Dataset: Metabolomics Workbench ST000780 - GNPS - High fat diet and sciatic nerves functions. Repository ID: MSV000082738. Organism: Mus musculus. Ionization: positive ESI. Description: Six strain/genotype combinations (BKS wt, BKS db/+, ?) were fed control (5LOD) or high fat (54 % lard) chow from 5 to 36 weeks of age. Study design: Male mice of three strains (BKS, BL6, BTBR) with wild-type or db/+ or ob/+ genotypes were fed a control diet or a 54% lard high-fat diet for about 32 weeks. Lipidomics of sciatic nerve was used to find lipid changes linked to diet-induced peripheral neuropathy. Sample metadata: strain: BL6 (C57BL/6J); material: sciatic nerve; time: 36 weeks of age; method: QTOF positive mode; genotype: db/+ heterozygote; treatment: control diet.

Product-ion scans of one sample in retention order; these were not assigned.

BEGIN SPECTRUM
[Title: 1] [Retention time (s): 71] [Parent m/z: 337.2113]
59.0624;100
201.0430;6
216.9444;4
216.9657;7
277.0277;7
278.2164;3
279.0833;3
279.0935;12
END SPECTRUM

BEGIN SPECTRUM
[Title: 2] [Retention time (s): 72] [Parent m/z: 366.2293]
70.0681;5
88.0762;100
100.1145;25
113.1014;4
135.1137;4
149.0204;10
159.1130;6
201.0480;5
279.0981;33
303.2793;6
321.2680;10
330.3144;8
331.2647;28
348.2893;53
349.2738;71
366.2253;44
END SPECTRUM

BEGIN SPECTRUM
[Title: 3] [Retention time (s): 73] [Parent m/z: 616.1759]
177.1129;1
339.2873;6
399.0336;1
422.2303;1
422.3327;1
459.2645;1
495.1727;1
496.1741;2
496.3015;1
498.1465;4
556.2126;2
557.1573;10
581.3012;3
599.3225;6
599.4344;3
616.1741;100
END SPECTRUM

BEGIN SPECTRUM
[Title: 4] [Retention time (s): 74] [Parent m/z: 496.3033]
69.0406;1
83.0503;2
83.0872;4
100.1125;45
119.0869;8
129.0543;3
184.0744;4
186.0785;1
217.0193;2
251.0847;2
263.1276;37
283.1719;4
293.1765;4
397.1999;45
437.2194;2
496.3075;100
END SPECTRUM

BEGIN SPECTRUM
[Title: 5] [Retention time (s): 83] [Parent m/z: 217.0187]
83.0515;2
98.9773;10
111.0435;3
118.0852;3
158.0091;7
159.0296;2
217.0179;100
END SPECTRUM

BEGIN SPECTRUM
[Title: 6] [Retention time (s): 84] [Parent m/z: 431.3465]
59.0628;68
116.9687;2
195.0370;8
237.0829;11
431.3460;100
END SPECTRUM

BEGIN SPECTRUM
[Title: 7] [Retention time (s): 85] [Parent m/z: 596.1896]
117.0098;7
359.0832;6
415.1448;7
467.0423;6
493.0884;7
523.1010;43
579.1653;100
596.1913;24
END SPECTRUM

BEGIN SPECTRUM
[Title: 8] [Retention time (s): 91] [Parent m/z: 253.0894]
59.0628;43
114.9504;4
116.9677;74
134.9785;6
195.0355;100
253.0898;12
END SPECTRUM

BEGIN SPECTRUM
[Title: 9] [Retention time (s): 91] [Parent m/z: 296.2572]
87.0421;4
115.0420;6
116.9656;15
117.9710;7
134.9749;3
149.0240;100
150.0316;3
166.0033;11
184.0146;9
194.9166;4
195.0344;42
196.0411;9
196.0631;7
197.0435;6
205.0793;7
205.0846;8
238.0772;10
238.0934;11
278.2349;7
279.1563;17
279.1778;15
296.2596;57
END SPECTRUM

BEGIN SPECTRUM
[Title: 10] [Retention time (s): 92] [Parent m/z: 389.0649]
116.9679;26
134.9772;4
195.0356;100
371.0538;17
389.0609;6
END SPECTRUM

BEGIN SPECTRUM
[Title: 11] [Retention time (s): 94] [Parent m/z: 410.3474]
57.0734;8
59.0611;3
71.0842;3
71.0898;4
89.0631;16
113.1336;13
115.0787;12
121.0292;7
133.0858;20
149.0224;100
155.1789;3
167.0331;18
177.1180;5
239.1467;20
261.1480;4
279.1670;4
393.2223;52
393.3182;92
410.3433;86
END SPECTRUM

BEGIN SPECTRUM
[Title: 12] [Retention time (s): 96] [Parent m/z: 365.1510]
116.9681;58
116.9765;29
195.0341;100
END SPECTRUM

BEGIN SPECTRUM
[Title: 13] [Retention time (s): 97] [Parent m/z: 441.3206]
59.0626;78
69.0494;12
121.0666;22
133.0818;29
195.0282;11
216.9515;4
247.1117;8
247.2071;12
315.1740;100
335.2540;9
382.1630;15
383.3061;5
END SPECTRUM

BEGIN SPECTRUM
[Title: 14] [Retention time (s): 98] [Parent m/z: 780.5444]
89.0622;1
131.0678;1
133.0859;2
177.1127;1
261.2160;1
305.2410;1
305.2543;2
331.2616;2
401.1744;1
441.2602;1
631.4272;1
718.4205;2
720.2307;1
720.3570;2
720.3875;4
763.5212;13
778.0326;1
778.0846;1
780.5443;100
END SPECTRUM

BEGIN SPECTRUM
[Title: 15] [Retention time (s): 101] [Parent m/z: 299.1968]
57.0715;3
59.0629;3
96.9523;5
112.9289;1
130.9368;17
153.0180;6
180.9709;1
186.9989;24
217.0150;11
236.1734;2
239.0004;13
243.0631;11
281.2539;2
299.1932;100
END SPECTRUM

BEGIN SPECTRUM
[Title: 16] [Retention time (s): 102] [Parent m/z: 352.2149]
73.0299;4
146.8732;11
185.0120;6
194.1175;6
232.9839;25
251.0064;7
265.1582;7
293.0109;25
293.1773;100
311.1786;4
352.2120;26
END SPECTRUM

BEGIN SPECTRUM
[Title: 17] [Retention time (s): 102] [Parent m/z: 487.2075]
146.8743;6
148.8884;9
190.9344;2
232.9800;35
293.1682;3
293.1875;3
427.0089;9
427.1120;3
487.2083;100
END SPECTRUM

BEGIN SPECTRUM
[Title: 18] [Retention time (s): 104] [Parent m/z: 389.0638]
116.9678;33
134.9773;5
195.0358;100
371.0541;18
389.0663;7
END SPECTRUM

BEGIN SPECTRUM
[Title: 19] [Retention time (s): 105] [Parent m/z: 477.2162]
117.0121;10
165.0318;18
183.0409;30
195.0329;5
229.0013;68
314.2787;6
379.0960;7
379.1094;9
417.1449;4
417.1653;5
434.2458;11
435.1656;100
441.9914;3
477.2132;54
END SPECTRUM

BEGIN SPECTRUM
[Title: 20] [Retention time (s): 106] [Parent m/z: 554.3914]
184.0743;13
371.1032;5
457.1967;4
478.3264;10
496.3394;100
518.2567;4
554.3926;9
END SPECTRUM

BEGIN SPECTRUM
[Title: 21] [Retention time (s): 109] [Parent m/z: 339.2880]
55.0579;8
69.0721;7
83.0873;2
95.0868;4
95.0964;2
97.0650;2
98.9747;17
100.1114;14
114.9601;4
135.1146;2
158.9978;41
159.0340;10
171.0271;4
174.9353;5
195.0337;8
207.0984;4
219.0190;23
256.9634;10
265.2516;13
278.9573;7
279.0681;8
339.2896;100
END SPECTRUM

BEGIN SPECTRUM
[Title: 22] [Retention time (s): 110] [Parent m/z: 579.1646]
117.0088;11
271.2030;3
273.0871;2
279.1087;5
335.1784;3
339.2898;13
385.2921;26
385.3100;4
426.8024;2
433.1491;8
437.1775;2
457.1960;7
458.2055;24
459.2448;4
476.2194;3
480.2885;2
480.3109;4
518.2507;3
519.2558;22
549.1582;52
561.2584;2
579.1666;100
END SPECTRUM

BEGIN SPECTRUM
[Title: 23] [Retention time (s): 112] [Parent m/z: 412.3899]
59.0627;81
83.0868;7
85.0284;7
91.0556;5
100.1146;58
136.9303;3
148.9096;4
149.0211;4
217.0176;65
218.0212;51
232.9815;43
293.0050;44
311.0139;6
352.0396;13
352.0541;7
395.2482;9
395.3155;5
412.3900;100
END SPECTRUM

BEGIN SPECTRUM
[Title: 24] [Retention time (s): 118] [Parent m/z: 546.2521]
104.1079;11
161.9609;3
179.9682;7
179.9834;42
184.0707;24
195.0351;57
217.0100;4
218.0220;6
321.2068;27
449.3733;16
449.3942;16
457.1892;27
457.2059;37
486.2784;17
487.2631;90
487.2812;27
487.3013;11
503.2119;100
518.2421;23
529.3760;26
END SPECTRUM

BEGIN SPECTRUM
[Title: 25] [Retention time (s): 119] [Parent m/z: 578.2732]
136.9375;4
192.9565;6
298.2690;3
457.2028;100
475.2084;18
517.1490;3
518.2568;87
578.2718;16
END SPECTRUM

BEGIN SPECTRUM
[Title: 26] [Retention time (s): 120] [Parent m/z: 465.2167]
59.0612;6
119.0886;10
165.0493;4
167.0617;5
193.1024;4
195.0366;9
197.0731;13
209.1455;9
220.1248;55
223.1488;10
225.0680;8
235.1486;100
236.1542;4
237.1631;33
249.1645;4
281.1113;11
299.1165;6
299.1291;5
313.1358;10
331.1445;53
345.2057;7
405.2189;3
406.2337;3
412.3225;5
447.0101;4
447.2802;5
448.2419;5
465.2184;26
END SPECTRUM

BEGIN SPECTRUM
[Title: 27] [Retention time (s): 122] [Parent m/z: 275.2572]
57.0736;8
59.0643;8
89.0628;15
89.0718;10
107.0765;47
113.9510;52
131.9624;24
131.9757;18
154.9782;100
174.0077;20
202.0517;22
240.1943;16
256.9676;45
257.2278;33
258.1828;8
END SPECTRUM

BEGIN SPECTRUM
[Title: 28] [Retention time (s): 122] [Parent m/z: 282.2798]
55.0576;2
56.0532;2
58.0333;1
67.0584;2
69.0710;1
81.0701;2
88.0775;1
102.9661;1
114.9563;1
115.0413;1
116.9679;15
134.9790;2
135.1185;1
152.9936;2
180.9791;5
195.0362;33
209.1270;1
252.2591;1
252.2726;6
264.2663;12
265.1423;1
265.1699;1
282.2791;100
END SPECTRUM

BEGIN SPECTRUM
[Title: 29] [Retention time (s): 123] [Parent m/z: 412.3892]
59.0627;100
83.0851;4
100.1138;25
217.0180;4
218.0185;5
232.9829;20
250.9912;5
292.9982;13
311.0081;5
330.1286;4
352.0352;6
412.3899;91
END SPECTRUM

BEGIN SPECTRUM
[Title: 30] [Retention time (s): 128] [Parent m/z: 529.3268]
59.0644;1
89.0627;2
104.1072;7
133.0869;5
166.0628;2
181.0313;1
184.0730;6
249.9129;1
257.1692;2
309.2143;2
327.2911;1
328.2069;5
329.2113;5
330.2142;9
335.1223;2
335.2619;1
433.2611;2
456.1255;4
469.2715;3
470.2613;8
470.2818;6
492.3445;14
499.7906;10
512.1818;3
512.2052;4
512.4008;2
512.4221;2
529.3293;100
END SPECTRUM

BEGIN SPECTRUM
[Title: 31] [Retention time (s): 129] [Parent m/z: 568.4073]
184.0731;14
374.3031;6
492.3427;6
510.3521;100
568.4069;10
END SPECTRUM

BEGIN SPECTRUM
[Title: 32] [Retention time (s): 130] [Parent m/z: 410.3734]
59.0625;61
149.0233;15
167.0342;2
352.3217;2
393.2276;5
410.3746;100
END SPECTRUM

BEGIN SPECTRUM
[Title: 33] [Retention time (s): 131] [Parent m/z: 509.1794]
104.1079;6
131.0817;1
147.0238;1
147.1191;2
159.0851;4
184.0767;7
187.0327;2
195.0374;2
205.0503;2
223.0510;13
239.0458;1
241.0656;2
241.2021;1
271.2098;5
321.0267;11
335.1758;11
368.2852;6
397.0587;12
448.2184;3
453.1238;22
509.1856;100
END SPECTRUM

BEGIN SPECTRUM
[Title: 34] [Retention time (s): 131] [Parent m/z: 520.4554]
83.0875;2
100.1122;16
116.9645;1
184.0733;4
257.0582;2
313.1220;8
447.1956;1
447.2120;1
503.2547;7
503.2996;3
520.4553;100
END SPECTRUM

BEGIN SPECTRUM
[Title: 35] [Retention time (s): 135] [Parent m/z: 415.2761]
295.1946;100
313.2066;13
355.2168;23
415.2811;23
END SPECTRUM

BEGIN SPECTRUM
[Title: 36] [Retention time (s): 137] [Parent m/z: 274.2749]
55.0578;3
67.0533;5
71.0860;1
88.0768;7
95.0981;2
116.9650;3
137.1249;7
147.1129;8
197.0793;7
201.0518;7
201.1869;4
221.1604;2
233.0089;10
239.1671;11
257.2097;5
257.2459;15
274.2779;100
END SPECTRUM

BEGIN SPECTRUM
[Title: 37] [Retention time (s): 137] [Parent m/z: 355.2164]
263.2357;5
295.1933;100
313.2025;15
337.2729;3
355.2162;11
END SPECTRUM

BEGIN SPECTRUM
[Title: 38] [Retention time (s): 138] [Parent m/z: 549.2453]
119.0857;29
120.0890;11
133.0645;6
232.9821;5
263.1266;7
264.1294;5
355.2824;6
398.2029;8
412.1839;4
489.2232;15
532.2764;100
END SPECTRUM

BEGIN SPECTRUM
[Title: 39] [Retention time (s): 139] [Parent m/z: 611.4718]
281.1800;3
295.1942;100
313.2042;17
355.2159;11
490.2336;4
491.2276;8
551.4360;68
END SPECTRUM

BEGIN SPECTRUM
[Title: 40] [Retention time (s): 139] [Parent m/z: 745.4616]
232.9836;11
426.9987;4
428.0127;10
489.0254;3
489.2209;100
625.3492;6
649.3983;3
685.2506;13
END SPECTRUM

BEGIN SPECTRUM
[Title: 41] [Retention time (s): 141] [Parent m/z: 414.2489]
59.0618;5
85.0286;4
100.1140;3
119.0856;3
158.0145;8
232.9798;11
233.9941;5
263.1303;4
293.0024;3
293.0164;7
294.0076;9
295.1955;100
296.1956;6
296.2066;7
313.2068;13
354.2321;53
355.2812;6
372.2488;7
414.2550;8
END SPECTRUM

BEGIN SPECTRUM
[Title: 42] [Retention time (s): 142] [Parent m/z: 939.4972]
324.9078;3
427.0130;45
683.2501;100
END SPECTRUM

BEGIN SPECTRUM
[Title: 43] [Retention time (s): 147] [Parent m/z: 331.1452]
91.0580;23
92.0562;15
116.9681;9
149.0211;31
150.0249;22
150.0352;8
158.1025;8
179.1406;3
205.0848;12
205.0964;9
220.1284;81
225.0732;3
229.1505;3
233.1296;13
235.1461;75
251.1414;30
255.0009;7
260.2126;10
271.0593;3
273.0155;38
278.2233;11
296.2365;5
301.1739;4
313.1438;8
314.1449;23
331.1453;100
END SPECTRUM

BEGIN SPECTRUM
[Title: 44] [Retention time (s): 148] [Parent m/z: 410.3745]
59.0628;28
71.0868;3
113.1347;5
115.0769;8
149.0234;100
155.1167;4
167.0338;7
261.1452;6
279.1564;12
321.2094;4
328.2294;7
336.1866;3
393.2260;30
393.3205;5
410.3756;59
END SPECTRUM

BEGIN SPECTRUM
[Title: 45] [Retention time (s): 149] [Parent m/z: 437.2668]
59.0629;23
195.0388;4
256.9656;17
265.2526;4
321.1971;4
336.1851;100
339.2890;6
354.1937;9
357.2947;7
377.2132;11
377.2418;9
396.2017;12
402.2808;13
402.3051;5
420.2986;11
420.3288;6
437.2681;37
END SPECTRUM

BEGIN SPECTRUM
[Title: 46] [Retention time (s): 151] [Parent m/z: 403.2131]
255.1291;1
262.1721;2
321.2053;5
321.2219;2
343.1125;4
343.2021;17
359.1893;1
385.2845;2
385.3110;2
386.3111;3
403.2123;100
END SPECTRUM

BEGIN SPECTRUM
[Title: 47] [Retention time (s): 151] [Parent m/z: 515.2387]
146.8704;2
148.8881;3
232.9828;26
250.9915;5
308.2562;5
321.2071;1
321.2308;4
385.2805;11
416.2199;2
455.1567;3
497.3228;3
497.3409;6
515.2390;100
END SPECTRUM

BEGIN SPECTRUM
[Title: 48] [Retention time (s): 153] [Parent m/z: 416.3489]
59.0636;100
111.0417;5
133.0864;4
199.0705;14
255.2014;3
279.1185;5
297.2759;6
303.0787;7
304.0919;7
356.2646;4
381.3317;4
399.2522;32
399.3026;6
399.3337;6
399.3547;6
416.3444;95
END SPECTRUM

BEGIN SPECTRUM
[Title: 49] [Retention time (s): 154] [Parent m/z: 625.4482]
59.0614;1
104.1048;3
195.0366;2
237.0766;2
343.2015;7
371.2229;12
431.3773;2
477.2161;1
482.3493;2
525.3593;5
526.3641;3
526.3845;2
565.2520;33
565.3009;3
565.3882;3
623.4365;5
625.4447;100
END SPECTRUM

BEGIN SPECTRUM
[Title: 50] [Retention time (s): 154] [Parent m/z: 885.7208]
321.2079;48
603.4647;100
764.4568;7
800.1212;5
824.5219;10
825.4892;20
885.7083;10
END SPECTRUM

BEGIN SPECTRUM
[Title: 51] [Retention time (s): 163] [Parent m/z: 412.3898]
59.0633;51
80.9529;2
100.1147;5
217.0118;6
218.0222;10
232.9878;7
250.9960;3
292.9996;4
352.0461;2
353.2640;29
412.3905;100
END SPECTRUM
